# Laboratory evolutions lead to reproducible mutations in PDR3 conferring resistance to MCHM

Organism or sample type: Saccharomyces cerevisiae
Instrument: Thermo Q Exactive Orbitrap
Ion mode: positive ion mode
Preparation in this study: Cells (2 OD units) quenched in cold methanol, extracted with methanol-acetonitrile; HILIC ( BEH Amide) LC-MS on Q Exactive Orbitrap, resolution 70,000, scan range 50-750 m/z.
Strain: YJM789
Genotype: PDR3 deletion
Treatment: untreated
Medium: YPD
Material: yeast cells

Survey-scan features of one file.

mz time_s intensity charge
136.076 97 7.7e6 1
102.128 98 6.1e6 -
156.042 98 5.6e6 -
270.193 98 3.8e6 1
129.066 98 2.9e6 -
233.150 99 4.9e6 1
175.108 99 6.7e7 1
261.145 99 7.0e6 1
260.161 99 6.6e6 1
90.054 99 6.5e6 -
173.092 99 5.0e6 -
129.103 99 4.6e6 -
251.020 99 4.6e6 -
242.187 99 3.6e6 1
272.161 99 3.6e6 -
61.041 100 2.2e7 -
110.021 100 4.4e6 -
132.066 101 3.1e7 1
145.109 101 2.0e7 -
219.134 101 9.1e6 1
131.118 101 5.1e6 -
304.177 101 3.7e6 -
165.967 101 2.6e6 -
90.056 102 6.3e8 1
131.082 102 1.2e7 1
213.077 102 8.1e6 -
247.129 102 7.1e6 1
116.071 102 4.7e6 -
217.119 102 3.9e6 -
525.304 102 2.9e6 1
213.124 102 2.7e6 -
91.053 102 2.5e6 -
64.017 103 2.4e7 -
235.119 103 1.9e7 1
256.177 103 1.8e7 1
105.043 103 8.6e6 -
187.108 103 8.1e6 1
304.151 103 5.4e6 -
246.145 103 7.0e6 1
257.101 103 5.4e6 1
343.198 103 4.9e6 1
254.161 104 1.1e8 1
226.952 104 1.4e7 1
294.939 104 3.2e6 -
276.143 104 2.5e6 -
269.994 104 2.4e6 -
105.043 105 6.0e7 1
102.128 105 5.3e6 -
217.130 105 4.6e6 -
65.020 105 3.6e6 -
132.004 105 3.4e6 -
74.097 105 2.8e6 -
162.076 106 1.0e7 -
205.119 106 6.3e6 1
161.092 106 5.2e6 -
239.103 106 4.3e6 -
228.171 106 3.8e6 -
317.182 106 3.0e6 -
318.166 106 2.6e6 -
309.130 106 2.6e6 -
226.155 107 2.9e7 1
173.092 107 1.6e7 1
189.124 107 1.3e7 1
164.030 107 1.1e7 -
233.113 107 4.4e6 1
232.130 107 4.3e6 -
120.004 107 2.8e6 -
260.161 107 2.6e6 -
76.040 107 1.4e8 1
64.017 107 1.1e8 -
115.087 107 6.6e7 1
192.025 107 1.9e7 1
74.061 107 1.6e7 1
84.045 107 7.7e6 1
117.066 107 6.0e6 -
211.106 107 5.6e6 -
361.060 107 4.2e6 -
70.066 107 3.0e6 -
56.050 107 2.5e6 -
120.066 108 3.0e8 1
102.056 108 2.5e7 1
121.069 108 1.3e7 1
148.061 109 1.1e9 1
130.050 109 1.6e8 1
149.064 109 6.1e7 1
84.045 109 1.7e7 1
171.077 109 9.7e6 1
203.103 109 4.2e6 -
400.219 109 3.4e6 1
147.077 110 2.1e8 1
61.040 110 3.0e7 -
276.156 110 7.7e6 1
132.102 110 7.0e6 -
175.108 110 6.4e6 1
129.066 110 3.7e6 -
101.072 110 3.6e6 -
134.045 111 2.5e8 1
255.098 111 4.8e7 1
123.056 111 1.7e7 -
88.040 111 9.5e6 -
191.103 111 6.6e6 -
116.035 111 5.4e6 -
74.024 111 4.0e6 -
614.352 111 3.5e6 -
312.117 111 2.9e6 -
308.091 111 1.3e8 1
290.135 111 2.9e7 1
330.073 111 8.5e6 1
199.108 111 2.7e6 -
612.336 111 2.5e6 -
83.061 112 1.3e8 -
228.146 112 7.8e7 1
320.172 112 3.7e6 -
244.130 113 1.2e7 1
110.021 113 7.5e6 -
246.145 113 4.9e6 -
472.241 113 4.0e6 -
218.114 114 1.8e7 1
209.104 114 1.6e7 1
315.167 114 1.1e7 1
189.087 114 9.9e6 1
219.098 114 7.0e6 1
244.093 114 6.7e6 1
203.103 114 2.8e6 -
300.145 114 2.5e6 -
315.203 114 2.4e6 -
60.045 115 1.4e7 1
191.103 115 5.0e6 -
232.130 115 3.2e6 -
106.050 115 2.9e8 1
147.077 115 2.7e8 1
130.050 115 1.2e8 -
166.054 115 5.8e7 1
64.017 115 3.2e7 -
200.140 115 2.6e7 1
84.045 115 4.7e6 -
292.166 115 2.9e6 -
270.156 116 1.3e7 1
84.064 116 7.1e6 -
230.114 116 4.6e6 -
177.087 117 1.2e7 1
218.125 117 9.4e6 1
556.310 117 4.3e6 1
306.049 117 3.7e6 -
301.151 117 3.2e6 1
578.292 117 3.1e6 1
586.320 117 2.6e6 -
133.061 118 2.6e8 1
61.040 118 3.5e7 -
134.064 118 1.2e7 1
359.193 118 1.1e7 1
262.104 118 7.7e6 1
205.119 118 6.2e6 -
372.188 118 2.6e6 -
214.130 119 1.4e8 1
430.230 119 5.1e6 1
190.119 119 3.5e6 -
286.151 119 7.3e6 1
393.180 119 2.6e6 1
471.233 119 2.6e6 1
529.262 119 2.5e6 1
258.110 120 1.8e8 1
83.061 120 1.2e8 -
195.088 120 4.1e7 1
61.041 120 3.4e7 -
280.092 120 1.6e7 1
216.064 120 1.4e7 1
248.124 120 1.1e7 1
187.072 120 4.2e6 1
204.098 120 3.0e6 -
205.082 121 8.9e7 1
221.114 121 4.9e6 -
249.108 121 4.8e6 1
443.225 121 2.6e6 1
186.124 122 2.4e7 1
159.077 122 1.5e7 1
177.087 122 1.3e7 1
258.145 122 7.7e6 1
258.156 122 6.0e6 1
272.136 122 3.3e6 -
239.114 122 3.0e6 -
177.107 122 2.9e6 -
277.103 122 2.7e6 -
83.061 123 1.5e8 -
61.041 123 4.1e7 -
145.097 123 9.1e6 1
522.220 123 5.8e6 1
320.109 123 3.4e6 1
592.273 123 2.6e6 1
61.040 123 3.8e7 -
276.119 123 2.1e7 1
488.236 123 9.1e6 1
248.088 123 2.7e6 1
655.342 123 2.5e6 1
191.067 124 2.9e7 1
430.194 124 4.7e6 1
146.081 124 4.7e6 -
263.088 124 3.0e6 1
253.093 124 2.7e6 -
345.177 124 2.6e6 1
163.072 125 1.0e7 -
446.225 125 6.2e6 -
244.130 125 3.8e6 -
218.114 125 3.6e6 -
230.150 126 4.3e6 1
235.093 127 6.3e6 1
83.061 127 1.2e8 -
110.021 127 1.1e7 -
244.141 127 7.9e6 -
61.041 128 4.2e7 -
163.072 128 1.6e7 1
64.017 128 1.2e7 -
207.098 128 8.0e6 1
225.099 128 6.3e6 1
248.124 129 2.4e6 -
216.135 130 5.3e6 1
221.077 130 4.6e6 1
271.152 130 3.3e6 -
61.041 131 4.0e7 -
204.098 131 1.2e7 1
234.109 131 3.9e6 1
343.162 131 3.1e6 1
275.135 131 6.6e6 1
329.157 131 4.5e6 1
363.151 131 3.0e6 1
243.146 132 4.0e6 -
420.173 132 3.4e6 1
485.236 132 2.7e6 -
292.114 133 3.5e6 1
307.080 133 2.7e6 2
190.083 134 9.4e6 1
193.082 134 4.0e6 -
61.041 135 4.5e7 -
317.146 135 7.7e6 1
202.119 135 2.4e6 -
543.242 135 2.6e6 1
446.189 136 4.8e6 1
375.151 137 3.3e6 1
110.021 139 1.1e7 -
184.074 139 4.3e6 1
432.173 139 3.6e6 1
430.194 139 3.0e6 1
83.061 140 1.2e8 -
193.068 140 2.0e7 2
385.129 140 6.5e6 1
574.247 141 4.6e6 1
610.284 141 3.4e6 1
462.183 142 3.0e6 1
390.162 143 1.1e7 1
303.146 143 2.8e6 1
277.140 144 1.0e7 1
229.130 144 8.6e6 1
139.074 144 8.4e6 -
203.151 144 8.0e6 1
575.281 145 3.2e6 2
309.138 146 1.5e7 1
122.072 146 6.6e6 -
169.097 146 3.7e6 1
188.074 146 3.6e6 -
223.989 146 3.2e6 -
189.160 147 1.3e7 1
175.144 147 1.2e7 1
155.073 147 5.7e6 2
187.144 147 2.9e6 2
269.161 147 1.7e7 -
223.075 147 1.3e7 1
183.611 147 8.7e6 2
265.112 148 2.5e8 1
133.060 148 1.9e8 -
122.072 148 3.4e7 1
133.561 148 2.3e7 -
153.573 148 1.3e7 2
144.048 148 1.2e7 1
180.137 148 1.0e7 -
255.145 148 9.4e6 -
134.058 148 8.5e6 -
135.084 148 6.1e6 -
145.170 148 4.2e6 -
174.088 148 4.1e6 -
179.129 148 3.3e6 -
266.109 148 2.8e6 -
161.129 148 2.6e6 -
156.077 149 5.4e8 1
83.061 149 1.3e8 1
65.061 149 4.2e7 -
110.072 149 1.3e7 1
144.605 149 1.1e7 -
260.197 149 1.0e7 1
288.203 149 5.9e6 -
157.074 149 5.7e6 -
151.116 149 5.7e6 2
253.130 149 5.7e6 -
163.595 149 2.5e6 -
107.600 149 2.4e6 -
108.577 150 6.8e7 -
147.113 150 3.8e7 -
85.574 150 2.4e7 -
173.116 150 1.1e7 2
112.087 150 6.2e6 1
88.565 150 6.1e6 -
74.061 150 5.9e6 -
173.129 150 4.2e6 2
158.093 150 3.2e6 -
175.119 151 1.2e9 1
88.064 151 8.9e7 1
65.061 151 6.6e7 -
61.040 151 4.8e7 -
176.117 151 1.7e7 1
130.602 151 1.7e7 -
94.574 151 1.5e7 -
349.231 151 1.4e7 1
109.079 151 5.5e6 -
130.098 151 4.6e6 1
65.563 151 3.3e6 -
129.090 151 3.1e6 -
129.114 151 2.6e6 -
88.064 151 8.7e7 1
102.034 152 6.8e6 -
307.084 152 3.8e6 2
639.329 152 3.4e6 2
129.102 152 2.8e6 1
128.077 152 2.6e6 -
214.635 153 1.3e7 2
274.188 153 7.1e6 1
51.058 153 5.9e6 -
92.084 153 5.2e6 -
428.262 153 3.5e6 1
159.113 153 3.4e6 2
114.595 153 2.5e6 -
147.113 154 5.1e8 1
130.087 154 1.3e8 1
94.574 154 7.0e7 1
74.061 154 5.9e7 -
148.116 154 3.4e7 1
84.081 154 2.5e7 1
71.571 154 2.3e7 -
129.103 154 8.1e6 1
95.076 154 6.4e6 -
74.563 154 3.5e6 -
115.589 154 2.9e6 -
67.055 154 2.6e6 -
115.087 155 2.8e7 1
136.590 155 1.1e7 -
272.172 155 5.2e6 1
137.598 155 3.7e6 -
133.097 155 8.0e7 1
116.071 155 2.2e7 1
181.095 155 2.9e6 2
61.041 156 5.2e7 -
64.017 156 9.3e6 -
227.114 156 8.5e6 1
238.609 156 2.4e6 2
84.064 157 6.0e6 -
166.108 157 2.7e6 2
98.985 157 2.5e6 -
110.021 158 1.7e7 -
123.595 158 9.6e6 -
246.181 158 8.8e6 1
122.587 158 5.9e6 -
244.166 158 3.0e6 1
544.773 159 4.9e6 2
362.709 159 3.2e6 2
278.664 159 2.9e6 2
195.124 159 2.7e6 2
163.108 159 5.5e6 -
128.071 159 2.5e6 -
419.233 160 6.2e6 2
329.164 160 3.3e6 2
285.120 160 2.5e6 -
618.325 161 3.0e6 1
152.105 161 2.8e6 2
309.666 162 2.1e7 2
110.021 162 2.0e7 -
257.125 162 1.5e7 1
322.672 162 1.1e7 2
328.193 162 7.4e6 2
292.674 162 5.4e6 2
174.118 162 3.2e6 2
128.071 162 3.0e6 -
581.815 162 2.9e6 2
392.222 163 1.4e7 2
114.061 163 7.5e6 -
216.627 163 6.8e6 2
277.656 163 6.5e6 2
339.664 163 4.7e6 2
390.212 164 5.0e6 2
156.077 164 2.3e7 -
165.101 164 1.2e7 2
167.111 164 9.6e6 2
561.763 164 5.3e6 2
243.109 164 5.0e6 1
329.194 164 4.5e6 1
351.183 164 3.9e6 2
299.172 164 3.6e6 2
213.099 165 4.6e7 1
107.053 165 3.2e7 -
127.566 165 1.4e7 -
142.572 165 4.1e6 -
284.136 165 3.9e6 1
200.619 165 3.1e6 2
